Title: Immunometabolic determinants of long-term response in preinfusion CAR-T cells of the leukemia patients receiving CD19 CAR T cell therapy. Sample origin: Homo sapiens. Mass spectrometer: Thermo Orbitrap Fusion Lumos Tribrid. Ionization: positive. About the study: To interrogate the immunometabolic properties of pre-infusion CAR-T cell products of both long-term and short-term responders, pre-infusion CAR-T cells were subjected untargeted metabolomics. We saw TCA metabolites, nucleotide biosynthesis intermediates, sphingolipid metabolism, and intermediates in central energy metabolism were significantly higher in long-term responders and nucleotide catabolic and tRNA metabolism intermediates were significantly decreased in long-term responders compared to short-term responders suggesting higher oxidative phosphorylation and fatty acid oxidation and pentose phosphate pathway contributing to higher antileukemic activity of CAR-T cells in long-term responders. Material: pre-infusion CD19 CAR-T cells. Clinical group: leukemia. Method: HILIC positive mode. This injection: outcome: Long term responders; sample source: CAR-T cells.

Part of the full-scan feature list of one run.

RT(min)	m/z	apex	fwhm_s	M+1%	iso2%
6.93	497.9983	7.1e5	5	-	-
6.93	580.0016	6.0e5	2	-	-
6.93	128.9534	3.7e5	2	-	-
6.94	748.9901	8.1e5	5	-	-
6.94	284.9932	8.0e5	9	-	-
6.97	108.2503	9.4e5	9	-	-
6.97	625.9860	7.7e5	5	-	-
6.97	268.3924	6.5e5	8	-	-
6.97	84.5587	6.4e5	8	-	-
6.97	273.8099	5.5e5	7	-	-
6.97	264.3132	4.8e5	6	-	-
6.98	410.9574	9.3e5	6	-	-
6.98	80.9478	8.1e5	9	-	-
6.98	574.9632	6.1e5	4	-	-
6.98	328.9542	5.8e5	4	-	-
6.99	172.9798	9.6e5	8	-	-
6.99	133.9823	8.4e5	9	-	-
6.99	108.2524	7.4e5	9	-	-
6.99	747.0004	7.1e5	8	-	-
6.99	87.7512	7.1e5	9	-	-
6.99	492.9599	5.6e5	9	-	-
7.00	87.7496	9.5e5	8	-	-
7.00	93.6686	7.2e5	6	-	-
7.00	128.7537	7.2e5	8	-	-
7.00	128.7510	7.6e5	8	-	-
7.00	93.6702	5.9e5	4	-	-
7.00	736.9714	5.4e5	8	-	-
7.01	186.9826	9.3e5	5	-	-
7.01	556.9954	7.5e5	9	-	-
7.03	270.1171	3.7e5	3	-	-
7.04	305.0843	8.8e5	5	-	-
7.04	297.9889	6.9e5	11	-	-
7.05	104.9978	4.6e5	2	-	-
7.06	666.9875	1.1e6	10	58	-
7.06	790.4928	3.3e5	2	-	-
7.07	584.9844	8.3e5	6	-	-
7.07	284.9724	7.9e5	9	-	-
7.07	543.9823	3.9e5	3	-	-
7.07	498.1122	3.8e5	3	-	-
7.07	366.9753	3.7e5	6	-	-
7.07	708.4894	2.9e5	3	-	-
7.08	374.9629	4.7e5	6	-	-
7.08	567.9895	3.3e5	4	-	-
7.09	580.1158	3.6e5	4	-	-
7.09	526.9878	3.0e5	3	-	-
7.09	344.9846	3.0e5	12	-	-
7.09	721.0028	2.2e5	3	-	-
7.10	292.9600	6.2e5	10	-	-
7.10	271.9730	5.0e5	10	-	-
7.10	359.1244	4.9e5	6	-	-
7.10	174.0137	4.8e5	5	-	-
7.10	638.9985	4.6e5	6	-	-
7.10	538.9687	4.4e5	6	-	-
7.10	224.1986	3.9e5	11	-	-
7.10	448.9787	3.7e5	4	-	-
7.10	187.0082	3.5e5	5	-	-
7.10	517.9819	3.4e5	2	-	-
7.10	435.9790	3.1e5	6	-	-
7.10	420.0234	3.0e5	4	-	-
7.10	502.0258	2.5e5	2	-	-
7.10	574.9645	2.0e5	2	-	-
7.10	164.9300	1.9e5	8	-	-
7.10	121.0841	1.7e5	6	-	-
7.10	501.1982	1.6e5	4	-	-
7.10	246.9330	1.3e5	5	-	-
7.11	693.0849	6.0e5	8	-	-
7.11	226.9880	4.0e5	9	-	-
7.11	338.0201	3.9e5	4	-	-
7.11	775.0877	3.3e5	6	-	-
7.11	256.0169	3.1e5	5	-	-
7.11	386.1241	2.5e5	4	-	-
7.11	252.1035	2.2e5	2	-	-
7.11	353.9759	2.0e5	6	-	-
7.11	333.9729	1.7e5	10	-	-
7.12	430.1620	2.8e5	4	-	-
7.12	202.9692	2.5e5	9	-	-
7.13	612.0854	2.7e5	6	59	-
7.13	288.0872	1.2e5	5	-	-
7.14	130.1590	6.6e5	7	-	-
7.14	173.0783	2.3e5	15	-	-
7.14	374.3031	1.1e5	9	-	-
7.14	177.0136	9.5e4	5	-	-
7.15	74.0964	9.5e5	7	-	-
7.15	184.9799	7.1e5	3	-	-
7.15	266.9832	6.0e5	3	-	-
7.15	449.0854	6.0e5	3	-	-
7.15	162.9977	5.5e5	3	-	-
7.15	427.1040	4.2e5	3	-	-
7.15	128.9534	3.6e5	9	-	-
7.15	348.9861	3.4e5	3	-	-
7.15	194.1175	2.4e5	4	-	-
7.15	430.9891	2.4e5	3	-	-
7.15	174.0292	1.8e5	6	-	-
7.15	512.9924	1.8e5	2	-	-
7.15	694.0881	1.8e5	6	-	-
7.15	249.0258	1.7e5	3	-	-
7.15	98.0712	1.3e5	2	-	-
7.15	269.1363	1.0e5	9	-	-
7.16	178.2828	5.6e5	5	-	-
7.16	381.1887	1.1e5	6	-	-
7.16	362.9574	1.1e5	8	-	-
7.17	445.0607	1.8e5	3	-	-
7.17	423.0784	1.4e5	5	-	-
7.18	707.1562	3.5e5	7	25	-
7.18	789.1594	1.3e5	6	-	-
7.18	426.9880	1.2e5	7	-	-
7.18	505.0343	1.1e5	9	-	-
7.18	297.1308	1.0e5	6	-	-
7.19	83.0603	5.1e5	10	-	-
7.19	216.0996	1.1e5	5	-	-
7.19	295.1154	9.8e4	9	-	-
7.20	131.1178	8.9e5	12	-	-
7.20	217.1047	4.4e5	35	-	-
7.20	341.1572	1.9e5	9	-	-
7.20	369.1883	1.4e5	10	-	-
7.20	141.0715	9.8e4	9	-	-
7.21	301.0344	7.3e5	4	-	-
7.21	625.1534	6.7e5	14	25	-
7.21	383.0373	3.9e5	4	-	-
7.21	465.0404	2.1e5	3	-	-
7.21	547.0437	1.3e5	2	-	-
7.21	385.1832	1.1e5	9	-	-
7.22	479.1118	4.8e5	4	-	-
7.22	457.1299	4.1e5	4	-	-
7.23	130.1590	7.7e5	4	-	-
7.23	397.1833	1.0e5	6	-	-
7.23	191.0292	1.0e5	3	-	-
7.24	239.1174	2.9e5	4	-	-
7.24	259.0725	1.4e5	8	-	-
7.25	285.0747	1.7e5	15	-	-
7.26	122.0964	7.7e5	23	-	-
7.26	115.0865	6.3e5	17	9	-
7.26	99.0552	2.2e5	16	-	-
7.26	92.0368	1.5e5	85	-	-
7.26	628.1279	1.1e5	11	-	-
7.29	262.9815	2.0e5	26	-	-
7.29	387.0551	1.8e5	13	-	-
7.29	438.8836	9.7e4	7	-	-
7.30	130.1590	9.0e5	7	-	-
7.30	178.2856	2.5e5	3	-	-
7.30	423.0318	2.2e5	13	-	-
7.30	450.0507	1.2e5	15	-	-
7.31	107.9666	1.5e5	4	-	-
7.31	161.0296	9.5e4	8	-	-
7.32	80.1309	4.8e5	7	-	-
7.33	323.0624	1.2e5	15	-	-
7.34	126.1365	8.9e5	23	-	-
7.34	117.0658	5.9e5	4	-	-
7.34	213.0903	1.2e5	7	-	-
7.36	131.1178	9.7e5	3	-	-
7.36	430.1617	1.7e5	4	-	-
7.36	195.1380	9.7e4	124	-	-
7.36	640.2170	9.3e4	4	-	-
7.37	759.2666	1.0e6	3	23	15
7.37	781.2483	8.0e5	4	30	14
7.37	277.0619	7.3e5	4	-	-
7.37	237.0907	4.0e5	5	-	-
7.37	359.1247	3.7e5	5	20	-
7.37	245.1142	2.1e5	5	-	-
7.37	662.1995	2.0e5	3	-	-
7.37	299.0439	1.8e5	9	-	-
7.37	651.2089	1.6e5	4	-	-
7.37	267.0962	1.6e5	6	-	-
7.37	305.0845	1.5e5	6	-	-
7.37	386.1240	1.5e5	4	-	-
7.37	157.1335	9.8e4	17	-	-
7.38	178.2842	3.4e5	7	-	-
7.38	123.0553	3.2e5	28	-	-
7.38	96.0443	2.6e5	24	-	-
7.38	601.1092	1.6e5	12	27	51
7.38	684.2024	9.5e4	132	-	-
7.38	235.0730	9.3e4	6	-	-
7.40	97.0760	3.7e5	18	-	-
7.41	341.0285	3.5e5	16	-	-
7.41	368.0475	3.3e5	14	-	-
7.41	124.0523	3.3e5	19	-	-
7.41	343.0256	1.3e5	6	-	-
7.41	403.0289	1.3e5	15	-	-
7.42	115.0865	7.0e5	36	-	-
7.42	80.1309	4.5e5	30	-	-
7.42	98.0712	1.9e5	2	-	-
7.43	83.0603	5.6e5	3	-	-
7.43	226.9879	9.5e4	13	-	-
7.43	122.0964	6.7e5	4	-	-
7.43	271.9730	1.3e5	13	-	-
7.44	127.0866	2.7e5	26	-	-
7.44	128.9535	1.6e5	20	-	-
7.47	302.9397	4.5e5	23	-	-
7.47	110.0270	1.9e5	6	-	-
7.47	267.0092	1.6e5	23	-	-
7.47	462.9195	1.5e5	11	32	24
7.47	338.8699	1.5e5	12	19	-
7.47	324.9216	1.2e5	14	-	-
7.47	153.9909	1.2e5	5	-	-
7.47	242.9728	1.0e5	15	-	-
7.47	356.8805	9.9e4	13	-	-
7.48	326.9760	2.1e5	23	-	-
7.49	83.0603	6.1e5	4	-	-
7.50	97.0760	4.2e5	6	7	-
7.50	131.0814	2.1e5	13	-	-
7.50	244.9541	1.9e5	16	-	-
7.53	125.1073	3.2e5	28	-	-
7.54	107.9667	2.7e5	14	-	-
7.55	83.0603	5.6e5	4	-	-
7.55	404.9533	1.4e5	24	-	-
7.55	380.9169	1.3e5	27	-	-
7.55	82.9448	9.7e4	26	-	-
7.57	131.1178	8.1e5	8	-	-
7.57	97.0760	4.1e5	6	-	-
7.57	158.1539	1.2e5	81	-	-
7.58	98.0712	2.2e5	2	-	-
7.59	163.1158	1.8e5	7	-	-
7.60	131.1178	8.3e5	4	-	-
7.60	134.0188	1.9e5	8	-	-
7.61	83.0603	5.5e5	5	-	-
7.61	132.0655	3.5e5	4	-	-
7.62	87.0916	4.6e5	8	-	-
7.63	147.0765	1.5e5	9	-	-
7.63	154.0587	1.1e5	8	-	-
7.63	176.0295	1.0e5	9	-	-
7.64	90.0549	1.5e5	10	-	-
7.65	146.0925	2.1e5	7	-	-
7.67	125.1073	3.1e5	5	-	-
7.67	80.9478	2.1e5	27	-	-
7.67	264.0972	1.5e5	11	-	-
7.68	242.1153	4.5e5	11	11	-
7.68	97.0759	3.9e5	3	-	-
7.68	131.1178	7.6e5	4	-	-
7.68	87.0916	3.9e5	5	-	-
7.68	164.9300	3.3e5	27	-	-
7.69	188.1030	1.7e5	9	-	-
7.70	97.0760	4.0e5	5	-	-
7.71	107.9668	2.4e5	13	-	-
7.71	244.9799	1.1e5	8	-	-
7.72	142.9481	3.7e5	26	-	-
7.72	162.9069	1.3e5	25	-	-
7.75	130.1590	1.1e6	25	-	-
7.78	83.0603	5.7e5	4	-	-
7.78	239.0438	1.9e5	4	-	-
7.79	131.1178	7.8e5	7	-	-
7.79	195.0798	4.8e5	4	6	-
7.79	217.0618	4.3e5	4	-	-
7.79	125.1073	3.2e5	5	-	-
7.82	126.1365	6.3e5	17	-	-
7.82	225.2075	5.4e5	50	14	-
7.82	97.0760	4.3e5	5	8	-
7.83	120.0655	2.0e5	3	-	-
7.84	393.0536	5.0e5	8	15	30
7.84	420.0726	2.5e5	9	13	-
7.84	455.0538	2.1e5	9	-	-
7.84	417.0981	1.9e5	9	-	-
7.86	97.0760	4.3e5	6	-	-
7.86	164.0294	9.8e4	5	-	-
7.87	104.0706	4.3e5	5	-	-
7.87	160.1331	1.6e5	7	-	-
7.88	131.1178	8.8e5	7	-	-
7.88	81.0447	2.8e5	57	-	-
7.88	264.1594	2.0e5	77	-	-
7.88	117.0658	1.9e5	7	-	-
7.88	291.0217	1.4e5	7	-	-
7.89	83.0603	5.8e5	9	-	-
7.89	129.0658	3.2e5	9	-	-
7.89	313.1132	9.7e4	14	-	-
7.91	387.0873	2.8e5	10	-	-
7.91	633.1375	1.0e5	8	-	-
7.92	104.0706	4.2e5	7	-	-
7.92	139.1229	1.0e5	73	-	-
7.93	347.0941	4.4e5	6	-	-
7.93	120.0655	4.0e5	9	-	-
7.93	247.0578	3.0e5	12	-	-
7.93	97.0283	2.5e5	7	-	-
7.93	369.0759	2.4e5	7	-	-
7.93	361.1538	1.5e5	7	-	-
7.93	85.0284	1.3e5	10	-	-
7.93	792.1983	1.2e5	8	-	-
7.93	102.0549	1.2e5	15	-	-
7.93	343.1235	1.1e5	7	-	-
7.93	101.0597	1.1e5	9	-	-
7.94	90.0549	6.5e5	8	-	-
7.94	115.0865	6.4e5	5	-	-
7.94	351.0689	4.7e5	12	14	10
7.94	359.1247	4.7e5	25	-	-
7.94	124.0523	3.9e5	47	-	-
7.94	363.0902	3.8e5	7	20	95
7.94	80.1309	3.2e5	14	-	-
7.94	100.0757	2.9e5	84	-	-
7.94	349.1319	2.3e5	7	-	-
7.94	333.0795	2.2e5	11	-	-
7.94	174.0873	2.0e5	7	-	-
7.94	241.0708	1.9e5	26	-	-
7.94	91.2755	1.3e5	7	-	-
7.94	501.1986	1.1e5	10	-	-
7.94	603.2041	1.1e5	7	-	-
7.95	125.1073	3.2e5	23	-	-
7.95	430.1616	2.6e5	10	-	-
7.95	406.1320	2.2e5	8	-	-
7.95	98.0712	1.5e5	10	-	-
7.96	360.1503	1.0e6	7	-	-
7.96	381.0793	3.3e5	7	-	-
7.96	677.2105	2.4e5	8	-	-
7.96	441.0917	2.0e5	10	-	-
7.96	217.1295	1.9e5	8	-	-
7.96	707.2205	1.8e5	7	31	-
7.96	325.1132	1.6e5	6	-	-
7.96	127.0389	1.5e5	7	-	-
7.96	386.1242	1.5e5	14	-	-
7.96	178.2823	1.4e5	4	-	-
7.97	203.2198	2.3e5	87	-	-
7.97	288.0875	1.3e5	19	-	-
7.98	365.1324	3.9e5	7	-	-
7.98	365.1271	2.7e5	7	-	-
7.98	368.1130	1.8e5	7	-	-
7.98	365.1401	1.3e5	7	-	-
7.98	178.2863	1.2e5	7	-	-
7.98	335.1187	1.0e5	3	-	-
7.98	335.1135	1.0e5	3	-	-
7.99	331.1431	2.7e5	28	23	-
7.99	97.0283	2.4e5	9	-	-
7.99	765.1795	2.2e5	8	-	-
7.99	148.0427	2.1e5	4	-	-
7.99	729.2025	1.9e5	7	-	-
7.99	503.9084	1.9e5	6	-	-
7.99	581.8856	1.4e5	7	-	-
7.99	274.2741	1.3e5	78	-	-
8.00	423.0643	7.5e5	11	14	35
8.00	146.1176	5.0e5	7	8	-
8.00	485.0641	4.7e5	10	16	-
8.00	447.1086	3.8e5	10	-	-
8.00	450.0831	3.6e5	11	-	-
8.00	362.0974	1.4e5	7	32	-
8.00	462.1192	1.1e5	4	-	-
8.03	131.1178	9.0e5	9	-	-
8.03	97.0759	4.2e5	4	-	-
8.03	269.0398	2.1e5	5	-	-
8.03	291.0218	1.8e5	4	-	-
8.05	120.0032	1.1e5	6	-	-
8.05	203.1138	1.1e5	7	-	-
8.06	334.1110	3.2e5	9	27	-
8.06	131.1623	1.1e5	77	-	-
8.07	312.1292	3.3e5	9	11	-
8.07	417.0981	1.7e5	16	-	-
8.07	395.0506	1.3e5	11	-	-
8.08	455.0538	2.9e5	18	14	-
8.08	107.9668	1.6e5	21	-	-
8.08	367.0277	1.2e5	6	-	-
8.10	122.0812	5.1e5	61	-	-
8.10	393.0536	4.1e5	12	14	-
8.10	420.0726	1.9e5	16	-	-
8.10	345.0458	1.8e5	7	-	-
8.10	255.1010	1.4e5	10	-	-
8.10	277.0829	1.2e5	10	-	-
8.10	80.9478	1.2e5	8	-	-
8.11	537.1660	2.9e5	138	-	-
8.11	295.1025	2.0e5	27	-	-
8.13	257.0898	2.5e5	8	-	-
8.13	226.0840	1.3e5	6	-	-
8.13	302.9397	1.3e5	23	-	-
8.13	279.0717	1.2e5	9	-	-
8.13	156.1131	1.0e5	81	-	-
8.14	131.1178	8.2e5	4	-	-
8.14	80.1309	2.7e5	4	-	-
8.15	252.1443	1.9e5	6	-	-
8.16	97.0760	4.3e5	12	-	-
8.16	338.0507	3.2e5	8	-	-
8.16	258.1251	9.5e4	6	-	-
8.17	258.0942	1.4e5	7	-	-
8.18	197.1034	5.0e5	9	12	-
8.18	110.0712	1.1e5	9	-	-
8.19	221.0186	5.1e5	8	-	-
8.19	365.0696	2.4e5	8	-	-
8.19	123.0804	1.8e5	110	-	-
8.19	266.1728	1.4e5	72	-	-
8.19	184.0734	1.3e5	8	-	-
8.19	340.0477	1.2e5	8	-	-
8.20	104.1070	3.7e5	7	-	-
8.20	592.1975	2.5e5	6	25	-
8.20	537.1946	1.9e5	5	18	-
8.20	296.0661	1.8e5	6	-	-
8.20	515.2127	1.3e5	5	-	-
8.20	120.0808	1.1e5	75	-	-
8.20	647.2001	9.7e4	23	31	-
8.21	126.1365	5.5e5	10	-	-
8.21	400.0509	3.5e5	8	9	-
8.21	195.1227	2.9e5	137	-	-
8.21	80.1309	2.8e5	8	-	-
8.21	362.0952	1.6e5	8	-	-
8.21	216.0631	1.2e5	8	-	-
8.21	178.1227	9.2e4	101	-	-
8.23	84.0443	4.1e5	6	-	-
8.23	101.0709	2.8e5	142	-	-
8.23	238.0452	1.2e5	8	-	-
8.24	83.0603	5.4e5	4	-	-
8.24	191.0404	3.7e5	6	-	-
8.24	138.0913	1.8e5	127	-	-
8.24	166.0532	1.4e5	6	-	-
8.26	131.1178	1.0e6	8	-	-
8.29	164.9300	3.7e5	19	-	-
8.29	125.1073	3.1e5	8	-	-
8.29	106.0862	1.1e5	83	-	-
8.30	106.0498	2.2e5	5	-	-
